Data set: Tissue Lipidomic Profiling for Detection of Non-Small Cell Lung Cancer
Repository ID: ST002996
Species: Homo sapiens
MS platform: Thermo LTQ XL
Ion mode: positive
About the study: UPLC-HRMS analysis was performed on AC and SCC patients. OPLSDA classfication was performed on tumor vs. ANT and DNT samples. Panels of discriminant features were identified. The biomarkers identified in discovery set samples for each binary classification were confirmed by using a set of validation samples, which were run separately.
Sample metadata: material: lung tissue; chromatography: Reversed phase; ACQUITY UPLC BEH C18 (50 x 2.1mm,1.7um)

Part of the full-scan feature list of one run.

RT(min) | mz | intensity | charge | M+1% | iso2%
6.88 | 799.5479 | 2.5e6 | - | - | -
6.90 | 824.6147 | 2.0e6 | - | - | -
6.90 | 731.5427 | 1.1e6 | - | - | -
6.90 | 314.2766 | 7.0e5 | - | - | -
6.92 | 844.6210 | 1.8e6 | - | - | -
6.92 | 752.5417 | 1.4e6 | - | - | -
6.92 | 526.2923 | 1.1e6 | - | - | -
6.92 | 654.5528 | 8.9e5 | - | - | -
6.92 | 383.3300 | 7.5e5 | - | - | -
6.94 | 607.5083 | 1.4e6 | - | - | -
6.94 | 716.5889 | 1.1e6 | - | - | -
6.97 | 749.6143 | 2.2e6 | 1 | 53 | -
6.97 | 756.6120 | 2.1e6 | - | - | -
6.97 | 606.5439 | 1.7e6 | - | - | -
6.97 | 771.5143 | 1.4e6 | - | - | -
7.00 | 280.2633 | 7.5e5 | - | - | -
7.02 | 114.0915 | 8.6e5 | - | - | -
7.02 | 775.5888 | 6.5e5 | - | - | -
7.04 | 743.6072 | 2.8e6 | - | - | -
7.04 | 757.6178 | 1.2e6 | - | - | -
7.06 | 575.5021 | 6.0e6 | 1 | 44 | -
7.06 | 822.5985 | 5.9e6 | 1 | 45 | -
7.06 | 864.5665 | 3.4e6 | - | - | -
7.06 | 698.5118 | 2.1e6 | - | - | -
7.06 | 778.5362 | 1.8e6 | - | - | -
7.08 | 682.5398 | 2.3e6 | - | - | -
7.08 | 736.5648 | 7.4e5 | - | - | -
7.08 | 328.3208 | 6.8e5 | - | - | -
7.09 | 749.5819 | 2.1e6 | - | - | -
7.11 | 863.5641 | 7.1e6 | - | - | -
7.13 | 827.6622 | 2.3e6 | - | - | -
7.13 | 192.1445 | 1.8e6 | - | - | -
7.15 | 601.5178 | 6.3e6 | 1 | 48 | -
7.15 | 886.6300 | 5.7e6 | 1 | 58 | -
7.15 | 665.4603 | 9.7e5 | - | - | -
7.15 | 280.2632 | 7.2e5 | - | - | -
7.17 | 807.6367 | 2.4e6 | - | - | -
7.17 | 882.5960 | 2.3e6 | - | - | -
7.17 | 736.5278 | 1.7e6 | - | - | -
7.17 | 742.4680 | 1.1e6 | - | - | -
7.20 | 865.5718 | 1.2e6 | - | - | -
7.20 | 192.3955 | 9.5e5 | - | - | -
7.22 | 767.9985 | 8.6e5 | - | - | -
7.24 | 769.1795 | 8.9e5 | - | - | -
7.24 | 198.8993 | 8.1e5 | - | - | -
7.26 | 800.5552 | 3.4e6 | - | - | -
7.26 | 614.1806 | 2.0e6 | - | - | -
7.26 | 198.6483 | 1.8e6 | - | - | -
7.28 | 804.5907 | 8.9e5 | - | - | -
7.30 | 140.0106 | 7.8e5 | - | - | -
7.32 | 815.5573 | 4.0e6 | - | - | -
7.32 | 651.5339 | 1.5e6 | - | - | -
7.34 | 124.9999 | 4.7e6 | - | - | -
7.34 | 758.4770 | 1.2e6 | - | - | -
7.34 | 274.2735 | 8.2e5 | - | - | -
7.36 | 860.6159 | 3.5e6 | 1 | 69 | -
7.36 | 748.6033 | 2.6e6 | - | - | -
7.36 | 781.5555 | 1.3e6 | - | - | -
7.36 | 314.2769 | 1.2e6 | - | - | -
7.36 | 402.1820 | 9.8e5 | - | - | -
7.38 | 801.5592 | 1.7e6 | - | - | -
7.38 | 383.3150 | 1.4e6 | - | - | -
7.38 | 888.6359 | 1.1e6 | - | - | -
7.38 | 189.8902 | 7.1e5 | - | - | -
7.41 | 341.3047 | 6.5e6 | 1 | 35 | -
7.41 | 384.3468 | 3.3e6 | 1 | 26 | -
7.41 | 846.6357 | 1.6e6 | - | - | -
7.41 | 865.5724 | 1.2e6 | - | - | -
7.43 | 452.3213 | 1.8e6 | - | - | -
7.45 | 313.2734 | 3.4e6 | - | - | -
7.45 | 709.5463 | 8.2e5 | - | - | -
7.47 | 339.3450 | 2.1e6 | - | - | -
7.47 | 847.6402 | 1.5e6 | - | - | -
7.47 | 202.6471 | 9.8e5 | - | - | -
7.49 | 806.6043 | 3.3e6 | - | - | -
7.51 | 862.6297 | 5.2e6 | 1 | 79 | 26
7.51 | 122.0812 | 1.3e6 | - | - | -
7.52 | 338.3413 | 7.9e6 | - | - | -
7.52 | 708.5993 | 1.0e6 | - | - | -
7.52 | 136.0215 | 7.6e5 | - | - | -
7.52 | 186.1445 | 7.1e5 | - | - | -
7.54 | 807.6062 | 1.7e6 | - | - | -
7.54 | 826.5582 | 1.3e6 | - | - | -
7.54 | 383.3306 | 8.7e5 | - | - | -
7.56 | 502.2923 | 6.2e6 | 1 | 31 | -
7.56 | 658.5397 | 5.2e6 | 1 | 42 | -
7.56 | 791.5494 | 3.1e6 | - | - | -
7.56 | 746.5083 | 2.3e6 | 1 | 49 | -
7.56 | 181.1290 | 1.7e6 | - | - | -
7.56 | 607.3907 | 1.4e6 | - | - | -
7.56 | 723.9989 | 1.2e6 | - | - | -
7.56 | 122.1257 | 1.1e6 | - | - | -
7.56 | 494.5651 | 7.4e5 | - | - | -
7.58 | 721.5070 | 6.2e6 | 1 | 59 | 80
7.58 | 782.6015 | 4.5e6 | 1 | 56 | -
7.58 | 484.2818 | 3.8e6 | - | - | -
7.58 | 327.0778 | 2.4e6 | - | - | -
7.58 | 674.5115 | 2.1e6 | - | - | -
7.58 | 114.0915 | 9.4e5 | - | - | -
7.61 | 583.5080 | 7.2e6 | 1 | 52 | -
7.61 | 361.2731 | 2.3e6 | - | - | -
7.61 | 609.5237 | 1.8e6 | - | - | -
7.61 | 772.5239 | 1.4e6 | - | - | -
7.61 | 181.3798 | 8.0e5 | - | - | -
7.63 | 768.5523 | 7.6e6 | - | - | -
7.65 | 368.4247 | 1.9e6 | - | - | -
7.65 | 364.2607 | 1.5e6 | - | - | -
7.65 | 485.2851 | 1.0e6 | - | - | -
7.67 | 724.5813 | 2.8e6 | - | - | -
7.67 | 750.5979 | 2.5e6 | - | - | -
7.69 | 769.5559 | 4.5e6 | - | - | -
7.69 | 264.2681 | 3.6e6 | - | - | -
7.71 | 502.4984 | 2.4e6 | - | - | -
7.73 | 734.6570 | 7.7e6 | 1 | 45 | -
7.73 | 754.5338 | 3.3e6 | - | - | -
7.75 | 735.1217 | 4.2e6 | - | - | -
7.77 | 734.6956 | 2.9e6 | - | - | -
7.77 | 739.5818 | 1.6e6 | - | - | -
7.79 | 166.0262 | 6.1e5 | - | - | -
7.82 | 735.6277 | 7.9e6 | - | - | -
7.84 | 183.8904 | 3.0e6 | - | - | -
7.84 | 755.5391 | 1.9e6 | - | - | -
7.84 | 735.4656 | 1.6e6 | - | - | -
7.84 | 183.7669 | 1.2e6 | - | - | -
7.84 | 184.1413 | 9.0e5 | - | - | -
7.84 | 184.0774 | 8.2e5 | - | - | -
7.86 | 734.0115 | 4.5e6 | - | - | -
7.86 | 114.0915 | 6.9e5 | - | - | -
7.88 | 124.9999 | 5.4e6 | - | - | -
7.88 | 185.0572 | 3.7e6 | - | - | -
7.88 | 746.5340 | 1.3e6 | - | - | -
7.90 | 734.0449 | 2.7e6 | - | - | -
7.90 | 564.5342 | 2.6e6 | - | - | -
7.92 | 838.5555 | 5.1e6 | - | - | -
7.94 | 184.0771 | 8.4e5 | - | - | -
7.96 | 734.4623 | 3.5e6 | - | - | -
7.98 | 565.5384 | 1.4e6 | - | - | -
8.02 | 121.1224 | 7.2e6 | - | - | -
8.04 | 190.1433 | 3.4e6 | - | - | -
8.04 | 734.3453 | 1.5e6 | - | - | -
8.04 | 186.8510 | 7.5e5 | - | - | -
8.05 | 730.5391 | 2.7e6 | - | - | -
8.05 | 760.0090 | 2.1e6 | - | - | -
8.05 | 202.6470 | 1.2e6 | - | - | -
8.09 | 706.5744 | 2.4e6 | 1 | 53 | -
8.09 | 761.1614 | 2.2e6 | - | - | -
8.09 | 190.3942 | 1.5e6 | - | - | -
8.11 | 121.1224 | 8.0e6 | - | - | -
8.11 | 760.5126 | 6.9e6 | 1 | 46 | -
8.11 | 591.5336 | 2.7e6 | - | - | -
8.15 | 760.4925 | 3.4e6 | 1 | 41 | -
8.15 | 634.5390 | 1.8e6 | - | - | -
8.15 | 765.6011 | 9.8e5 | - | - | -
8.15 | 651.5317 | 7.8e5 | - | - | -
8.17 | 779.5753 | 1.3e6 | - | - | -
8.19 | 592.5385 | 1.3e6 | - | - | -
8.19 | 736.1052 | 1.1e6 | - | - | -
8.19 | 793.5904 | 1.0e6 | - | - | -
8.23 | 782.6045 | 7.9e6 | 1 | 27 | -
8.23 | 124.9999 | 5.9e6 | - | - | -
8.23 | 734.0213 | 2.5e6 | - | - | -
8.23 | 731.5395 | 1.8e6 | - | - | -
8.25 | 784.6390 | 7.4e6 | - | - | -
8.25 | 716.5196 | 5.1e6 | 1 | 57 | -
8.25 | 729.5561 | 1.8e6 | - | - | -
8.25 | 770.5595 | 1.6e6 | - | - | -
8.25 | 819.6052 | 1.5e6 | - | - | -
8.25 | 932.6231 | 1.4e6 | - | - | -
8.25 | 780.5885 | 1.4e6 | - | - | -
8.25 | 537.5359 | 1.4e6 | - | - | -
8.25 | 756.5839 | 9.8e5 | - | - | -
8.29 | 702.5387 | 4.7e6 | - | - | -
8.29 | 759.6285 | 2.8e6 | - | - | -
8.29 | 766.5346 | 2.1e6 | - | - | -
8.29 | 743.5773 | 1.9e6 | - | - | -
8.30 | 818.6026 | 3.3e6 | - | - | -
8.30 | 785.6422 | 2.1e6 | - | - | -
8.34 | 862.6281 | 2.1e6 | - | - | -
8.34 | 787.1913 | 2.0e6 | - | - | -
8.36 | 842.5780 | 6.5e6 | 1 | 22 | -
8.36 | 772.5830 | 4.8e6 | - | - | -
8.36 | 742.5730 | 3.4e6 | - | - | -
8.36 | 906.6030 | 2.2e6 | - | - | -
8.38 | 635.5452 | 1.0e6 | - | - | -
8.40 | 196.6472 | 4.7e6 | - | - | -
8.40 | 787.0004 | 1.6e6 | 2 | 139 | -
8.40 | 857.5945 | 1.3e6 | - | - | -
8.42 | 760.6579 | 3.7e6 | - | - | -
8.42 | 703.5437 | 2.0e6 | - | - | -
8.42 | 735.5156 | 1.6e6 | - | - | -
8.44 | 773.5853 | 2.4e6 | - | - | -
8.44 | 655.5666 | 2.3e6 | - | - | -
8.44 | 196.8980 | 2.1e6 | - | - | -
8.46 | 808.5834 | 7.5e6 | 1 | 50 | -
8.46 | 856.5913 | 1.8e6 | - | - | -
8.46 | 734.0353 | 1.4e6 | - | - | -
8.48 | 735.1164 | 2.0e6 | - | - | -
8.48 | 880.5878 | 1.9e6 | - | - | -
8.48 | 740.5185 | 1.8e6 | - | - | -
8.48 | 791.6131 | 1.4e6 | - | - | -
